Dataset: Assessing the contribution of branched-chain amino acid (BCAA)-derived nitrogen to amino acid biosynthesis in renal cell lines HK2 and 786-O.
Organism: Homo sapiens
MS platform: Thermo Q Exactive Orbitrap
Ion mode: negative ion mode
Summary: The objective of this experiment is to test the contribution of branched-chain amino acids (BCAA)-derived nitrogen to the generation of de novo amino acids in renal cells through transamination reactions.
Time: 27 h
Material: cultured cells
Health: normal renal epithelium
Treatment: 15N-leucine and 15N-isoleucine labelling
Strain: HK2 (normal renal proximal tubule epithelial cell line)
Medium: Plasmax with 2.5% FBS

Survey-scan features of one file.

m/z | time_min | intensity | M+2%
195.050 | 11.27 | 3.3e5 | -
118.051 | 11.27 | 2.5e5 | -
180.951 | 11.27 | 1.2e5 | -
95.961 | 11.27 | 1.1e5 | -
118.951 | 11.27 | 9.4e4 | -
280.035 | 11.27 | 7.9e4 | -
136.962 | 11.27 | 6.8e4 | -
228.063 | 11.29 | 1.8e5 | -
145.061 | 11.29 | 7.6e4 | -
350.022 | 11.29 | 5.9e4 | -
242.079 | 11.29 | 5.8e4 | -
334.125 | 11.31 | 5.4e5 | -
129.092 | 11.31 | 4.7e5 | -
169.098 | 11.31 | 3.9e5 | -
76.970 | 11.31 | 3.8e5 | -
114.056 | 11.31 | 2.9e5 | -
103.003 | 11.31 | 1.2e5 | -
229.082 | 11.31 | 1.0e5 | -
139.022 | 11.31 | 5.4e4 | -
96.984 | 11.33 | 1.1e5 | -
262.144 | 11.33 | 8.7e4 | -
244.032 | 11.33 | 8.4e4 | -
266.040 | 11.33 | 6.3e4 | -
387.969 | 11.33 | 5.3e4 | -
372.004 | 11.33 | 5.1e4 | -
210.931 | 11.33 | 5.1e4 | -
192.987 | 11.33 | 4.9e4 | -
154.036 | 11.35 | 1.0e5 | -
171.006 | 11.37 | 8.1e5 | -
144.975 | 11.37 | 4.1e5 | -
233.077 | 11.37 | 9.5e4 | -
156.066 | 11.37 | 7.9e4 | -
393.986 | 11.37 | 7.6e4 | -
292.891 | 11.37 | 6.1e4 | -
236.952 | 11.37 | 5.8e4 | -
172.965 | 11.37 | 5.1e4 | -
253.049 | 11.39 | 1.3e5 | -
173.957 | 11.41 | 7.3e5 | 5
193.035 | 11.41 | 6.8e5 | -
95.980 | 11.41 | 5.5e5 | -
162.959 | 11.41 | 2.2e5 | -
99.008 | 11.41 | 1.8e5 | -
334.895 | 11.41 | 8.0e4 | -
328.878 | 11.41 | 7.5e4 | -
176.817 | 11.41 | 5.9e4 | -
219.207 | 11.41 | 5.1e4 | -
105.936 | 11.44 | 6.8e5 | -
103.999 | 11.44 | 5.7e5 | -
174.954 | 11.44 | 5.2e5 | -
228.931 | 11.44 | 2.1e5 | -
103.040 | 11.44 | 1.9e5 | -
233.923 | 11.44 | 1.6e5 | -
155.946 | 11.44 | 1.5e5 | -
310.901 | 11.44 | 1.4e5 | -
222.914 | 11.44 | 1.3e5 | -
166.022 | 11.44 | 8.9e4 | -
300.048 | 11.44 | 8.1e4 | -
120.045 | 11.44 | 7.3e4 | -
129.092 | 11.46 | 4.7e5 | -
156.012 | 11.46 | 2.5e5 | -
188.939 | 11.46 | 1.0e5 | -
113.024 | 11.46 | 9.3e4 | -
178.815 | 11.46 | 8.4e4 | -
114.056 | 11.48 | 2.8e5 | -
166.995 | 11.48 | 9.1e4 | -
280.103 | 11.48 | 8.1e4 | -
323.028 | 11.48 | 7.0e4 | -
206.949 | 11.48 | 5.6e4 | -
134.047 | 11.50 | 6.2e5 | -
99.008 | 11.50 | 2.9e5 | -
284.098 | 11.50 | 1.5e5 | -
179.079 | 11.50 | 1.2e5 | -
428.025 | 11.50 | 1.1e5 | -
262.906 | 11.50 | 8.1e4 | -
294.903 | 11.50 | 7.4e4 | -
117.055 | 11.50 | 7.2e4 | -
227.936 | 11.50 | 6.5e4 | -
194.038 | 11.50 | 5.1e4 | -
487.099 | 11.52 | 5.7e5 | -
164.035 | 11.52 | 2.9e5 | -
201.037 | 11.52 | 2.6e5 | -
125.024 | 11.52 | 1.9e5 | -
102.027 | 11.52 | 1.6e5 | -
259.021 | 11.52 | 1.3e5 | -
141.019 | 11.52 | 1.3e5 | -
234.921 | 11.52 | 1.2e5 | -
135.029 | 11.52 | 9.2e4 | -
215.032 | 11.54 | 7.1e5 | 35
258.981 | 11.54 | 4.1e5 | 101
125.900 | 11.54 | 3.5e5 | -
221.011 | 11.54 | 2.8e5 | -
239.022 | 11.54 | 2.1e5 | -
349.161 | 11.54 | 1.8e5 | -
241.030 | 11.54 | 1.1e5 | -
316.999 | 11.54 | 1.0e5 | -
235.013 | 11.54 | 9.0e4 | -
257.033 | 11.54 | 7.7e4 | -
86.024 | 11.54 | 6.9e4 | -
298.113 | 11.54 | 6.5e4 | -
219.048 | 11.54 | 5.8e4 | -
301.071 | 11.54 | 5.6e4 | -
122.024 | 11.54 | 5.5e4 | -
223.045 | 11.54 | 5.4e4 | -
245.027 | 11.54 | 5.4e4 | -
473.237 | 11.54 | 5.2e4 | -
168.990 | 11.56 | 7.8e5 | -
417.187 | 11.56 | 3.1e5 | -
96.009 | 11.56 | 2.2e5 | -
85.029 | 11.56 | 1.9e5 | -
367.104 | 11.56 | 1.6e5 | -
163.061 | 11.56 | 1.4e5 | -
225.061 | 11.56 | 1.2e5 | -
263.038 | 11.56 | 1.1e5 | -
145.050 | 11.56 | 9.0e4 | -
239.076 | 11.56 | 8.7e4 | -
294.178 | 11.56 | 8.3e4 | -
159.029 | 11.56 | 7.5e4 | -
672.019 | 11.56 | 6.6e4 | -
344.975 | 11.56 | 6.5e4 | -
94.971 | 11.56 | 5.6e4 | -
219.140 | 11.56 | 5.4e4 | -
278.980 | 11.58 | 3.1e5 | -
429.057 | 11.58 | 3.0e5 | -
188.092 | 11.58 | 1.7e5 | -
650.037 | 11.58 | 1.3e5 | -
94.983 | 11.58 | 1.3e5 | -
396.114 | 11.58 | 9.4e4 | -
131.034 | 11.58 | 8.3e4 | -
155.071 | 11.58 | 7.6e4 | -
143.034 | 11.58 | 7.5e4 | -
136.991 | 11.58 | 7.3e4 | -
211.133 | 11.58 | 7.1e4 | -
238.108 | 11.58 | 5.5e4 | -
303.034 | 11.60 | 2.5e5 | -
203.067 | 11.60 | 2.3e5 | -
94.993 | 11.60 | 1.7e5 | -
412.073 | 11.60 | 1.1e5 | -
282.032 | 11.60 | 7.8e4 | -
215.092 | 11.60 | 6.1e4 | -
93.019 | 11.60 | 5.9e4 | -
130.087 | 11.60 | 5.3e4 | -
628.055 | 11.62 | 5.1e5 | -
258.037 | 11.62 | 4.6e5 | -
120.980 | 11.62 | 3.5e5 | -
283.029 | 11.62 | 2.5e5 | -
239.016 | 11.62 | 1.8e5 | -
253.049 | 11.62 | 1.5e5 | -
140.071 | 11.62 | 1.3e5 | -
96.960 | 11.62 | 1.1e5 | -
438.983 | 11.62 | 1.1e5 | -
185.081 | 11.62 | 8.7e4 | -
242.103 | 11.62 | 8.1e4 | -
434.054 | 11.62 | 7.8e4 | -
274.104 | 11.62 | 7.7e4 | -
396.956 | 11.62 | 7.2e4 | -
171.040 | 11.62 | 6.9e4 | -
264.160 | 11.62 | 6.7e4 | -
644.020 | 11.62 | 6.3e4 | -
137.035 | 11.62 | 6.2e4 | -
187.060 | 11.62 | 5.9e4 | -
95.976 | 11.62 | 5.7e4 | -
361.006 | 11.64 | 5.2e5 | -
174.946 | 11.64 | 2.4e5 | -
402.922 | 11.64 | 2.2e5 | -
228.957 | 11.64 | 2.0e5 | -
313.043 | 11.64 | 1.3e5 | -
393.094 | 11.64 | 1.2e5 | -
360.010 | 11.64 | 1.2e5 | -
265.147 | 11.64 | 8.6e4 | -
349.053 | 11.64 | 6.4e4 | -
169.993 | 11.64 | 5.1e4 | -
342.955 | 11.66 | 2.2e5 | -
211.025 | 11.66 | 2.0e5 | -
420.932 | 11.66 | 1.2e5 | -
346.055 | 11.66 | 1.2e5 | -
268.915 | 11.66 | 1.2e5 | -
111.008 | 11.66 | 9.9e4 | -
384.911 | 11.66 | 9.8e4 | -
102.970 | 11.66 | 9.4e4 | -
351.968 | 11.66 | 8.5e4 | -
201.016 | 11.66 | 7.6e4 | -
380.025 | 11.66 | 7.2e4 | -
250.020 | 11.66 | 6.6e4 | -
160.024 | 11.66 | 6.5e4 | -
304.060 | 11.66 | 5.7e4 | -
289.994 | 11.66 | 5.4e4 | -
288.005 | 11.69 | 5.6e5 | -
120.980 | 11.69 | 4.3e5 | -
443.045 | 11.69 | 3.7e5 | -
265.985 | 11.69 | 2.0e5 | -
465.027 | 11.69 | 1.6e5 | -
365.982 | 11.69 | 1.3e5 | -
130.062 | 11.69 | 1.3e5 | -
654.081 | 11.69 | 1.3e5 | -
676.063 | 11.69 | 1.2e5 | -
632.099 | 11.69 | 9.6e4 | -
698.044 | 11.69 | 8.7e4 | -
152.986 | 11.69 | 7.9e4 | -
253.992 | 11.69 | 7.4e4 | -
194.996 | 11.69 | 6.0e4 | -
198.957 | 11.69 | 5.9e4 | -
239.128 | 11.69 | 5.6e4 | -
309.100 | 11.69 | 5.5e4 | -
720.027 | 11.69 | 5.4e4 | -
383.993 | 11.69 | 5.3e4 | -
200.986 | 11.69 | 4.9e4 | -
103.999 | 11.71 | 7.1e5 | -
170.996 | 11.71 | 5.3e5 | -
233.077 | 11.71 | 4.1e5 | -
76.970 | 11.71 | 2.9e5 | -
260.088 | 11.71 | 2.7e5 | -
307.079 | 11.71 | 1.8e5 | -
172.024 | 11.71 | 1.8e5 | -
487.009 | 11.71 | 1.1e5 | -
273.037 | 11.71 | 1.0e5 | -
219.163 | 11.71 | 9.9e4 | -
177.040 | 11.71 | 8.5e4 | -
247.975 | 11.71 | 8.1e4 | -
287.967 | 11.71 | 8.1e4 | -
244.118 | 11.71 | 7.9e4 | -
245.102 | 11.71 | 7.9e4 | -
154.965 | 11.71 | 7.8e4 | -
163.024 | 11.71 | 6.2e4 | -
508.990 | 11.71 | 6.0e4 | -
184.061 | 11.71 | 6.0e4 | -
201.076 | 11.71 | 5.0e4 | -
217.071 | 11.71 | 4.9e4 | -
165.019 | 11.73 | 8.5e5 | -
252.883 | 11.73 | 3.0e5 | -
411.089 | 11.73 | 2.8e5 | -
272.002 | 11.73 | 2.6e5 | -
614.140 | 11.73 | 1.7e5 | -
189.076 | 11.73 | 1.2e5 | -
332.858 | 11.73 | 1.0e5 | -
330.861 | 11.73 | 8.7e4 | -
320.010 | 11.73 | 7.6e4 | -
191.055 | 11.73 | 6.2e4 | -
118.918 | 11.73 | 5.3e4 | -
168.981 | 11.73 | 5.2e4 | -
273.890 | 11.73 | 5.0e4 | -
100.004 | 11.73 | 4.9e4 | -
215.032 | 11.75 | 8.9e5 | -
128.035 | 11.75 | 4.5e5 | -
210.931 | 11.75 | 4.2e5 | -
125.900 | 11.75 | 3.8e5 | -
132.867 | 11.75 | 3.5e5 | -
217.029 | 11.75 | 3.0e5 | -
286.911 | 11.75 | 3.0e5 | -
254.881 | 11.75 | 2.6e5 | -
183.081 | 11.75 | 1.6e5 | -
293.984 | 11.75 | 1.4e5 | -
94.993 | 11.75 | 1.2e5 | -
126.905 | 11.75 | 7.5e4 | -
236.952 | 11.75 | 6.6e4 | -
611.143 | 11.75 | 6.3e4 | -
173.957 | 11.77 | 9.0e5 | -
235.953 | 11.77 | 6.1e5 | -
192.911 | 11.77 | 2.9e5 | -
154.062 | 11.77 | 1.8e5 | -
104.035 | 11.77 | 1.1e5 | -
148.991 | 11.77 | 8.4e4 | -
393.931 | 11.77 | 5.3e4 | -
255.880 | 11.77 | 5.0e4 | -
94.989 | 11.77 | 4.9e4 | -
613.138 | 11.79 | 5.7e5 | -
229.011 | 11.79 | 2.3e5 | -
238.127 | 11.79 | 2.1e5 | -
155.946 | 11.79 | 1.9e5 | -
273.882 | 11.79 | 1.7e5 | -
118.051 | 11.79 | 1.4e5 | -
399.948 | 11.79 | 8.0e4 | -
219.061 | 11.79 | 6.8e4 | -
270.888 | 11.79 | 5.6e4 | -
179.047 | 11.79 | 5.0e4 | -
370.868 | 11.79 | 4.9e4 | -
272.882 | 11.81 | 8.6e5 | -
195.905 | 11.81 | 7.9e5 | -
174.954 | 11.81 | 6.6e5 | -
313.930 | 11.81 | 3.8e5 | -
96.977 | 11.81 | 3.4e5 | -
76.970 | 11.81 | 3.3e5 | -
233.923 | 11.81 | 2.6e5 | -
310.901 | 11.81 | 2.5e5 | -
234.921 | 11.81 | 2.0e5 | -
78.919 | 11.81 | 2.0e5 | -
196.902 | 11.81 | 1.9e5 | -
350.860 | 11.81 | 1.3e5 | -
292.891 | 11.81 | 1.2e5 | -
142.917 | 11.81 | 1.1e5 | -
359.956 | 11.81 | 8.1e4 | -
314.930 | 11.81 | 7.0e4 | -
94.983 | 11.81 | 6.8e4 | -
118.926 | 11.81 | 6.0e4 | -
635.120 | 11.81 | 5.0e4 | -
95.980 | 11.83 | 5.5e5 | -
80.917 | 11.83 | 2.3e5 | -
184.967 | 11.83 | 1.6e5 | -
281.150 | 11.83 | 1.3e5 | -
132.923 | 11.83 | 1.1e5 | -
170.082 | 11.83 | 9.2e4 | -
274.880 | 11.83 | 7.2e4 | -
125.900 | 11.85 | 2.2e5 | -
117.928 | 11.85 | 1.8e5 | -
140.919 | 11.85 | 1.2e5 | -
154.036 | 11.85 | 8.6e4 | -
140.978 | 11.85 | 7.4e4 | -
206.949 | 11.85 | 5.4e4 | -
146.965 | 11.87 | 4.2e5 | -
112.051 | 11.87 | 2.9e5 | -
162.959 | 11.87 | 2.6e5 | -
228.931 | 11.87 | 2.6e5 | -
222.914 | 11.87 | 1.6e5 | -
328.878 | 11.87 | 1.4e5 | -
294.903 | 11.87 | 1.1e5 | -
262.906 | 11.87 | 1.1e5 | -
394.849 | 11.87 | 8.1e4 | -
268.924 | 11.87 | 5.5e4 | -
166.957 | 11.90 | 1.3e5 | -
334.895 | 11.90 | 1.3e5 | -
92.021 | 11.90 | 1.0e5 | -
219.164 | 11.90 | 9.0e4 | -
231.027 | 11.90 | 6.5e4 | -
199.133 | 11.90 | 5.1e4 | -
312.913 | 11.90 | 5.1e4 | -
188.939 | 11.92 | 1.3e5 | -
400.867 | 11.92 | 8.4e4 | -
377.022 | 11.92 | 7.3e4 | -
156.942 | 11.94 | 3.3e5 | -
138.019 | 11.96 | 7.4e5 | -
355.040 | 11.96 | 2.0e5 | -
122.967 | 11.96 | 1.3e5 | -
134.961 | 11.96 | 1.0e5 | -
235.991 | 11.96 | 8.0e4 | -
371.065 | 11.96 | 6.8e4 | -
136.985 | 11.96 | 6.4e4 | -
115.015 | 11.96 | 6.3e4 | -
201.985 | 11.96 | 5.9e4 | -
217.991 | 11.98 | 3.2e5 | -
236.987 | 11.98 | 2.4e5 | -
154.996 | 11.98 | 2.3e5 | -
215.936 | 11.98 | 2.0e5 | -
161.993 | 11.98 | 1.1e5 | -
76.970 | 12.00 | 2.5e5 | -
125.900 | 12.00 | 2.1e5 | -
384.956 | 12.00 | 2.0e5 | -
261.108 | 12.00 | 1.7e5 | -
94.993 | 12.00 | 1.4e5 | -
108.021 | 12.00 | 7.9e4 | -
289.017 | 12.02 | 8.8e5 | -
133.005 | 12.02 | 3.6e5 | -
133.022 | 12.02 | 3.2e5 | -
133.025 | 12.02 | 2.6e5 | -
132.972 | 12.02 | 2.4e5 | -
133.033 | 12.02 | 2.0e5 | -
94.964 | 12.02 | 8.5e4 | -
266.087 | 12.02 | 6.6e4 | -
133.028 | 12.04 | 8.8e5 | -
331.947 | 12.04 | 7.0e5 | -
308.991 | 12.04 | 6.8e5 | -
133.001 | 12.04 | 3.4e5 | -
232.939 | 12.04 | 3.2e5 | -
274.024 | 12.04 | 2.8e5 | -
87.008 | 12.04 | 1.9e5 | -
115.920 | 12.04 | 1.6e5 | -
227.201 | 12.04 | 1.1e5 | -
221.946 | 12.04 | 1.0e5 | -
314.964 | 12.04 | 7.7e4 | -
203.067 | 12.04 | 6.9e4 | -
114.990 | 12.04 | 6.4e4 | -
132.998 | 12.06 | 7.5e5 | -
133.031 | 12.06 | 4.4e5 | -
260.891 | 12.06 | 1.1e5 | -
141.092 | 12.06 | 1.1e5 | -
131.071 | 12.06 | 5.6e4 | -
272.946 | 12.08 | 2.5e5 | -
136.949 | 12.08 | 1.4e5 | -
554.821 | 12.08 | 8.2e4 | -
219.142 | 12.08 | 5.6e4 | -
118.951 | 12.10 | 8.3e5 | -
238.976 | 12.10 | 2.7e5 | -
357.946 | 12.10 | 9.1e4 | -
133.034 | 12.10 | 7.3e4 | -
450.827 | 12.10 | 6.7e4 | -
455.923 | 12.10 | 6.6e4 | -
326.988 | 12.10 | 6.0e4 | -
215.009 | 12.10 | 5.5e4 | -
84.009 | 12.12 | 6.7e5 | -
96.965 | 12.12 | 4.9e5 | -
152.986 | 12.12 | 2.7e5 | -
149.096 | 12.12 | 1.5e5 | -
172.024 | 12.12 | 1.3e5 | -
259.970 | 12.12 | 1.2e5 | -
130.050 | 12.12 | 1.1e5 | -
199.133 | 12.12 | 5.9e4 | -
96.966 | 12.15 | 7.4e5 | -
427.017 | 12.15 | 3.2e5 | -
319.036 | 12.15 | 2.7e5 | -
212.889 | 12.15 | 1.0e5 | -
328.967 | 12.15 | 7.1e4 | -
363.124 | 12.15 | 6.4e4 | -
